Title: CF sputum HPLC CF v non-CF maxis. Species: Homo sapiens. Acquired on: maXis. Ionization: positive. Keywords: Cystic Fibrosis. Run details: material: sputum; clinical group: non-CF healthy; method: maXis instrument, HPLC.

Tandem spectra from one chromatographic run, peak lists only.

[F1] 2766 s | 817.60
m/z (Th),I(rel)
139.92,9
146.99,16
226.95,33
362.92,16
420.88,10
430.90,25
499.00,8
804.55,9
814.55,9
817.61,100

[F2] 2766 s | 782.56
m/z (Th),I(rel)
146.98,17
158.96,5
184.07,100
185.07,12
226.95,9
242.92,6
577.52,5
599.50,7
723.49,9
782.57,15

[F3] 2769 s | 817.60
m/z (Th),I(rel)
120.96,10
184.07,15
185.07,10
226.95,25
228.96,16
362.92,32
398.26,10
430.91,39
746.50,11
817.61,100

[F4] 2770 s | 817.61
m/z (Th),I(rel)
65.71,7
184.07,15
223.08,8
226.95,47
362.93,19
430.92,8
746.47,9
746.51,12
814.57,11
817.61,100

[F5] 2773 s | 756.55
m/z (Th),I(rel)
146.98,100
184.07,68
226.95,17
500.31,20
551.51,23
573.48,43
574.48,15
697.47,56
698.48,20
756.55,69

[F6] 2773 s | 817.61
m/z (Th),I(rel)
80.08,7
184.08,18
197.08,7
226.95,19
230.46,8
362.93,17
430.91,25
746.51,13
747.53,8
817.61,100

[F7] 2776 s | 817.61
m/z (Th),I(rel)
184.07,13
226.95,20
362.93,11
420.88,7
430.91,13
498.88,8
725.55,8
756.56,8
815.60,9
817.62,100

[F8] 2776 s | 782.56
m/z (Th),I(rel)
146.98,11
184.07,100
226.95,11
362.93,6
430.91,13
577.50,9
599.50,10
723.49,10
724.49,6
782.57,19

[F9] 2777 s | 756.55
m/z (Th),I(rel)
146.98,100
184.07,54
226.95,17
552.51,9
573.48,44
574.48,13
697.47,33
698.47,13
699.49,8
756.55,67

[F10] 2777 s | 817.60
m/z (Th),I(rel)
184.07,23
226.95,45
270.98,9
362.93,20
566.88,10
692.86,9
746.52,9
747.52,9
815.53,9
817.61,100

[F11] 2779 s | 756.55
m/z (Th),I(rel)
146.98,100
184.07,66
362.92,8
551.50,27
573.48,31
574.49,16
697.47,56
698.47,31
699.47,13
756.55,74

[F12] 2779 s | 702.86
m/z (Th),I(rel)
158.96,7
184.07,100
226.95,77
279.26,9
294.94,10
339.29,31
340.29,10
362.92,18
364.26,6
430.91,10

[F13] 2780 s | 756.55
m/z (Th),I(rel)
146.98,100
147.98,9
184.07,39
226.95,8
551.50,11
573.48,31
574.48,13
697.47,44
698.48,19
756.55,37

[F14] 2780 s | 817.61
m/z (Th),I(rel)
184.07,16
226.95,22
294.94,9
362.93,20
430.91,16
566.88,12
746.51,19
747.50,18
804.56,9
817.60,100

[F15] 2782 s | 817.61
m/z (Th),I(rel)
106.95,10
158.97,9
184.07,22
226.95,40
362.93,12
408.00,9
430.91,18
746.51,21
772.50,10
817.61,100

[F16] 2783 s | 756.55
m/z (Th),I(rel)
146.98,100
184.07,59
226.95,14
551.50,33
573.48,36
574.49,22
697.47,61
698.48,25
699.48,11
756.55,92

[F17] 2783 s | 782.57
m/z (Th),I(rel)
125.00,5
146.98,14
184.07,100
226.95,9
362.92,9
430.91,7
498.89,4
600.50,5
723.50,8
782.56,15

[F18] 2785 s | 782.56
m/z (Th),I(rel)
146.98,22
184.07,100
185.07,6
226.95,4
430.91,6
577.52,4
599.49,5
722.53,4
723.49,7
782.57,16

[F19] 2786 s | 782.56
m/z (Th),I(rel)
146.98,17
184.07,100
185.07,9
226.95,6
362.93,7
430.91,6
577.52,6
599.51,7
724.50,6
782.56,23

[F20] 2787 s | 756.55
m/z (Th),I(rel)
146.98,100
184.07,67
226.95,16
551.50,14
552.50,12
573.48,30
574.49,23
697.47,46
698.48,36
756.55,60

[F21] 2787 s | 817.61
m/z (Th),I(rel)
146.98,16
184.07,45
195.07,9
226.95,22
242.91,9
270.98,16
362.93,10
430.91,20
725.55,9
817.61,100

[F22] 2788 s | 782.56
m/z (Th),I(rel)
146.98,16
158.97,4
184.07,100
185.07,9
226.95,11
362.92,6
599.50,8
723.49,7
724.48,4
782.57,21

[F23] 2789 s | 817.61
m/z (Th),I(rel)
184.07,23
185.99,8
226.95,26
330.96,8
362.92,9
430.91,10
566.87,11
746.51,13
747.53,9
817.61,100

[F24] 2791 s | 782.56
m/z (Th),I(rel)
146.98,10
184.07,100
185.08,6
226.95,10
577.52,5
599.50,12
599.57,4
723.49,6
756.54,4
782.57,12

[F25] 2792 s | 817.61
m/z (Th),I(rel)
158.97,7
184.07,15
226.95,19
227.96,6
252.14,7
311.97,7
362.92,14
430.91,15
805.57,8
817.61,100

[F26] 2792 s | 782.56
m/z (Th),I(rel)
146.98,16
184.07,100
185.07,9
186.08,5
226.95,11
362.93,5
599.49,5
724.49,8
756.56,6
782.56,26

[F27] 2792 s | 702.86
m/z (Th),I(rel)
158.96,11
184.07,100
185.08,9
226.95,71
279.27,6
339.29,46
340.29,8
362.92,27
364.26,10
430.91,8

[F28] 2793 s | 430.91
m/z (Th),I(rel)
88.88,9
90.98,15
112.92,11
158.96,100
159.97,10
226.73,9
226.95,24
226.99,9
428.20,9
429.31,14

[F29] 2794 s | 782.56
m/z (Th),I(rel)
146.98,15
184.07,100
185.08,8
226.95,13
242.93,5
575.49,4
599.50,8
723.48,7
724.49,7
782.56,14

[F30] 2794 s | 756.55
m/z (Th),I(rel)
146.98,98
184.07,58
226.95,13
551.49,13
573.48,62
574.48,29
697.47,55
698.47,19
699.49,8
756.54,100

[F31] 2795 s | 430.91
m/z (Th),I(rel)
76.77,7
90.14,10
90.98,16
125.29,9
151.03,9
158.96,100
159.48,7
199.99,7
226.95,24
309.27,7

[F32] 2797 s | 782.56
m/z (Th),I(rel)
125.00,7
146.98,21
184.07,100
185.08,6
226.95,7
242.92,9
362.92,8
723.48,7
724.50,6
782.56,13

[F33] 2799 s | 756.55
m/z (Th),I(rel)
146.98,100
184.07,59
226.95,23
500.31,13
551.50,21
573.48,35
574.48,21
697.48,40
698.48,22
756.54,40

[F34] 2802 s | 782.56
m/z (Th),I(rel)
146.98,18
184.07,100
185.07,11
226.95,7
362.92,4
430.91,6
599.50,10
723.49,10
725.55,4
782.56,8

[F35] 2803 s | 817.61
m/z (Th),I(rel)
123.12,10
158.96,12
176.94,11
184.07,18
226.95,15
362.92,10
430.92,23
475.05,10
748.51,10
817.61,100

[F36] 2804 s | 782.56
m/z (Th),I(rel)
46.13,4
146.98,14
184.07,100
185.08,14
226.95,14
362.92,10
599.51,6
723.49,11
724.50,5
782.57,10

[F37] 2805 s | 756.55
m/z (Th),I(rel)
146.98,100
184.07,64
185.07,11
226.95,17
551.50,23
573.48,43
574.48,13
697.48,40
698.48,19
756.55,42

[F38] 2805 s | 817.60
m/z (Th),I(rel)
146.98,13
158.96,13
184.07,11
226.95,31
294.93,10
362.92,34
430.92,16
632.47,12
748.49,10
817.61,100

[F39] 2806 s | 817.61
m/z (Th),I(rel)
120.97,8
174.94,9
177.12,10
184.07,34
226.95,28
362.92,12
430.92,15
746.50,21
815.58,10
817.61,100

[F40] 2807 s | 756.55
m/z (Th),I(rel)
146.98,100
184.07,77
226.95,10
500.30,12
551.50,13
573.48,55
574.48,21
697.48,64
698.48,34
756.54,91

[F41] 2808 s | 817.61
m/z (Th),I(rel)
115.07,10
184.07,15
226.95,31
294.95,18
362.93,14
430.91,15
746.50,12
747.51,12
755.49,14
817.60,100

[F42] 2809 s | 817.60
m/z (Th),I(rel)
158.96,10
184.07,9
226.95,25
362.92,9
393.29,7
430.92,9
746.51,10
755.51,7
783.59,8
817.61,100

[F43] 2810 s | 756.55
m/z (Th),I(rel)
146.98,100
184.07,32
226.95,13
551.49,15
552.50,9
573.49,34
574.49,12
697.48,43
698.48,24
756.55,48

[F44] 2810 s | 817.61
m/z (Th),I(rel)
184.07,20
216.93,11
226.95,28
243.03,11
362.92,45
378.90,12
430.91,16
746.49,13
814.52,12
817.61,100

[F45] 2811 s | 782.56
m/z (Th),I(rel)
146.98,14
158.97,5
184.07,100
226.95,5
430.91,6
498.90,5
599.50,5
723.48,15
724.50,7
782.57,14

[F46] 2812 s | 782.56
m/z (Th),I(rel)
125.00,6
146.98,13
158.96,5
184.07,100
185.08,5
226.95,6
599.51,5
697.46,7
723.49,7
782.56,14

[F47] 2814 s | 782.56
m/z (Th),I(rel)
125.00,6
146.98,11
184.07,100
185.08,5
186.07,5
226.95,11
362.92,5
599.49,5
723.49,7
782.56,10

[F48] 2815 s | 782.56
m/z (Th),I(rel)
146.98,18
184.07,100
185.08,6
226.95,14
430.91,7
577.51,7
578.52,5
599.50,7
723.48,6
782.56,26

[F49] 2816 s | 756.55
m/z (Th),I(rel)
146.98,100
184.07,65
226.95,27
551.50,18
552.50,13
573.48,45
574.49,14
697.48,60
698.47,20
756.55,79

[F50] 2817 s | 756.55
m/z (Th),I(rel)
146.98,100
184.07,41
216.92,9
226.95,11
441.23,6
551.50,10
573.48,33
697.48,48
698.47,11
756.55,49

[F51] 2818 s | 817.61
m/z (Th),I(rel)
184.07,14
213.14,8
226.95,14
362.93,13
430.92,13
498.91,8
715.29,8
747.48,9
782.54,9
817.60,100

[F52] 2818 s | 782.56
m/z (Th),I(rel)
146.98,19
184.07,100
185.08,5
226.95,14
362.93,7
430.91,7
577.52,6
599.50,6
723.49,12
782.56,21

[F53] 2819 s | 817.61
m/z (Th),I(rel)
146.98,16
184.05,9
184.07,28
184.12,10
226.79,9
226.95,12
362.92,22
430.91,19
452.20,9
817.62,100

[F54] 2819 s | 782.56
m/z (Th),I(rel)
146.98,17
147.98,5
184.07,100
185.08,7
226.95,6
362.92,8
599.49,13
599.52,6
723.49,7
782.57,12

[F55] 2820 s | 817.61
m/z (Th),I(rel)
184.07,22
226.95,31
294.94,11
362.92,11
430.92,11
446.91,8
746.49,16
756.53,9
814.54,9
817.61,100

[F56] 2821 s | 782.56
m/z (Th),I(rel)
146.98,14
154.34,4
184.07,100
185.08,13
226.95,10
430.91,9
599.50,8
723.49,9
766.57,5
782.55,20

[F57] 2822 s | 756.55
m/z (Th),I(rel)
146.98,100
164.99,19
184.07,70
226.95,14
551.50,20
573.48,55
574.48,17
697.48,57
698.47,23
756.55,89

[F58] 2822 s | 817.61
m/z (Th),I(rel)
146.98,14
184.07,18
226.95,22
242.92,10
362.92,22
430.91,21
431.91,13
462.89,12
746.50,28
817.61,100

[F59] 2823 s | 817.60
m/z (Th),I(rel)
184.07,18
198.08,8
218.92,7
226.95,34
294.95,7
362.92,21
378.92,7
566.88,9
746.50,9
817.61,100

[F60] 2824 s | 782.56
m/z (Th),I(rel)
146.98,27
184.07,100
185.08,11
226.95,9
430.91,11
577.52,9
599.49,8
723.49,13
724.50,7
782.57,27

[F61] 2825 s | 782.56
m/z (Th),I(rel)
146.98,6
184.07,100
185.08,14
226.95,10
242.92,5
430.91,8
599.49,8
723.49,10
724.49,6
782.57,8

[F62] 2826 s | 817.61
m/z (Th),I(rel)
158.96,10
184.07,11
226.95,23
265.96,8
362.92,15
363.93,8
430.92,10
747.52,9
815.48,8
817.61,100

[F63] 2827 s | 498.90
m/z (Th),I(rel)
71.68,6
90.07,5
90.98,8
158.81,6
158.96,100
159.96,11
160.97,6
162.94,5
226.95,82
227.95,14

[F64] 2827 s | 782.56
m/z (Th),I(rel)
146.98,18
184.07,100
185.08,3
226.95,7
430.91,5
478.31,4
599.50,6
600.50,5
723.49,6
782.56,11

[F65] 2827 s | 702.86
m/z (Th),I(rel)
158.96,18
184.07,100
226.95,81
279.27,8
294.94,8
339.29,52
340.29,13
362.93,33
364.25,13
430.91,11

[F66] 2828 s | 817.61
m/z (Th),I(rel)
184.07,23
185.99,10
226.95,16
294.95,14
362.93,14
430.92,11
465.22,13
642.46,10
814.57,10
817.60,100

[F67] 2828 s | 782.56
m/z (Th),I(rel)
146.98,14
184.07,100
185.07,7
226.95,11
378.91,4
599.49,4
723.49,7
724.51,4
725.48,3
782.57,7

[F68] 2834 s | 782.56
m/z (Th),I(rel)
146.98,14
158.96,4
184.07,100
185.08,8
226.95,8
242.92,5
430.91,4
599.48,6
723.49,6
782.56,14

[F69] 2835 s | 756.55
m/z (Th),I(rel)
146.98,100
184.07,52
226.95,24
551.49,21
552.50,12
573.48,46
575.49,14
697.48,56
698.49,23
756.55,83

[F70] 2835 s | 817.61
m/z (Th),I(rel)
184.07,17
226.95,17
227.96,9
383.15,11
430.91,19
446.87,10
477.21,9
746.49,22
747.50,10
817.60,100

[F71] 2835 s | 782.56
m/z (Th),I(rel)
146.98,10
184.07,100
185.07,12
226.95,16
362.93,5
577.55,4
638.51,5
723.49,7
724.49,6
782.56,14

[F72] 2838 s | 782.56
m/z (Th),I(rel)
146.98,15
158.96,6
184.07,100
185.08,9
362.93,7
430.91,7
577.52,6
599.50,8
724.50,5
782.56,17

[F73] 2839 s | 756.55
m/z (Th),I(rel)
146.98,100
184.07,79
226.95,29
362.92,13
552.50,14
573.49,44
574.48,21
697.47,63
698.48,35
756.55,94

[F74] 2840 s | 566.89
m/z (Th),I(rel)
73.83,3
95.68,3
158.96,33
226.92,3
226.95,100
227.95,10
294.93,6
296.97,2
362.93,3
428.90,2

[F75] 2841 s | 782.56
m/z (Th),I(rel)
146.98,9
184.07,100
185.07,11
226.95,5
242.93,5
362.93,8
577.53,6
723.49,9
724.50,6
782.56,27

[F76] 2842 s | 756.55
m/z (Th),I(rel)
146.98,100
184.07,87
226.95,29
551.50,9
552.51,14
573.48,48
574.49,10
697.47,42
698.48,30
756.55,72

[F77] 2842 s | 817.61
m/z (Th),I(rel)
184.07,15
226.95,18
227.95,7
362.92,14
430.92,14
490.40,7
725.56,11
747.50,12
805.54,8
817.61,100

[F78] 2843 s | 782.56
m/z (Th),I(rel)
184.07,100
185.07,13
226.95,11
227.95,5
430.91,7
599.49,5
621.48,5
723.49,6
725.55,7
782.56,5

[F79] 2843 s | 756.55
m/z (Th),I(rel)
146.98,100
184.07,57
226.95,16
441.23,12
551.51,13
573.48,42
697.47,50
698.45,15
698.49,18
756.54,76

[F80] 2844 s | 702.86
m/z (Th),I(rel)
158.96,21
184.07,98
226.95,100
279.27,18
294.94,9
339.29,60
340.29,13
362.92,25
364.26,11
430.91,18

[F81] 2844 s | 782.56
m/z (Th),I(rel)
146.98,16
184.07,100
185.07,12
226.95,13
362.92,8
599.50,9
600.50,8
723.50,7
724.50,7
782.57,14

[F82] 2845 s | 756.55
m/z (Th),I(rel)
146.98,100
184.07,54
226.95,11
551.49,15
573.48,43
574.48,10
575.49,12
697.48,54
698.48,16
756.55,76

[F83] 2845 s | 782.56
m/z (Th),I(rel)
125.00,8
146.98,8
184.07,100
185.08,6
226.95,12
242.92,6
600.50,5
723.49,15
780.59,5
782.57,15

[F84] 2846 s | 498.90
m/z (Th),I(rel)
73.66,4
90.98,21
120.96,4
142.94,5
158.96,100
159.97,23
226.95,71
226.99,6
227.95,14
496.56,5

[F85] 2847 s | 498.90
m/z (Th),I(rel)
90.97,11
153.01,5
158.96,100
159.96,10
168.97,6
209.31,6
214.55,8
226.95,66
227.96,6
496.57,6

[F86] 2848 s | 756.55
m/z (Th),I(rel)
146.98,100
184.07,67
226.95,13
362.92,10
551.50,21
552.50,9
573.48,37
697.48,32
698.48,20
756.55,60

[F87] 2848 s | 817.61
m/z (Th),I(rel)
158.96,14
184.07,15
226.95,28
227.95,11
294.94,13
362.93,26
430.91,11
746.50,11
747.53,13
817.61,100

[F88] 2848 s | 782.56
m/z (Th),I(rel)
125.00,4
146.98,9
184.07,100
185.08,15
186.07,5
226.95,10
362.92,6
577.53,7
723.50,9
782.57,14

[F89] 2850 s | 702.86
m/z (Th),I(rel)
158.96,9
184.07,100
185.07,8
226.95,96
294.94,11
339.29,40
340.29,11
362.92,23
364.26,9
430.91,7

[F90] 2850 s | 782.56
m/z (Th),I(rel)
146.98,12
184.07,100
185.08,6
226.95,5
362.92,8
430.92,7
599.50,8
723.49,6
724.50,5
782.57,14

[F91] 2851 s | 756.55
m/z (Th),I(rel)
146.98,100
184.07,69
226.95,13
441.24,7
551.50,21
573.48,34
574.48,15
697.47,49
698.47,19
756.55,48

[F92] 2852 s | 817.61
m/z (Th),I(rel)
146.98,7
184.07,10
226.95,26
273.19,7
362.92,12
430.91,12
745.49,7
747.50,9
756.54,7
817.61,100

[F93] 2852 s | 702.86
m/z (Th),I(rel)
184.07,100
226.95,50
339.29,65
340.29,14
362.92,78
364.26,53
365.26,13
430.91,64
498.90,16
566.89,13

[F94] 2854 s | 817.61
m/z (Th),I(rel)
184.07,16
226.95,22
270.99,8
294.93,8
362.93,15
430.91,9
746.50,13
747.52,10
756.55,10
817.61,100

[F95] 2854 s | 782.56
m/z (Th),I(rel)
146.98,18
184.07,100
185.08,7
226.95,11
362.92,7
413.26,5
599.50,10
723.48,9
724.50,5
782.57,12

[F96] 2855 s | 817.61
m/z (Th),I(rel)
184.07,14
226.95,33
294.93,13
362.81,13
362.92,27
634.87,16
746.51,13
747.51,14
748.51,12
817.61,100

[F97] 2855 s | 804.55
m/z (Th),I(rel)
146.98,19
158.96,17
184.07,100
226.95,50
362.92,17
430.91,17
621.48,18
745.47,35
746.48,17
804.55,60

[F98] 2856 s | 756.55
m/z (Th),I(rel)
146.98,100
184.07,71
226.95,28
551.50,34
552.49,12
573.49,42
574.49,19
697.48,34
698.47,36
756.54,99

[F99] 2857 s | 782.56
m/z (Th),I(rel)
146.98,12
184.07,100
185.08,13
226.95,13
362.92,9
599.49,7
599.53,6
723.48,14
780.58,5
782.56,22

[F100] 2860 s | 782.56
m/z (Th),I(rel)
146.98,10
184.07,100
185.07,11
226.95,5
242.92,5
378.90,5
599.50,5
723.49,8
724.49,5
782.56,12
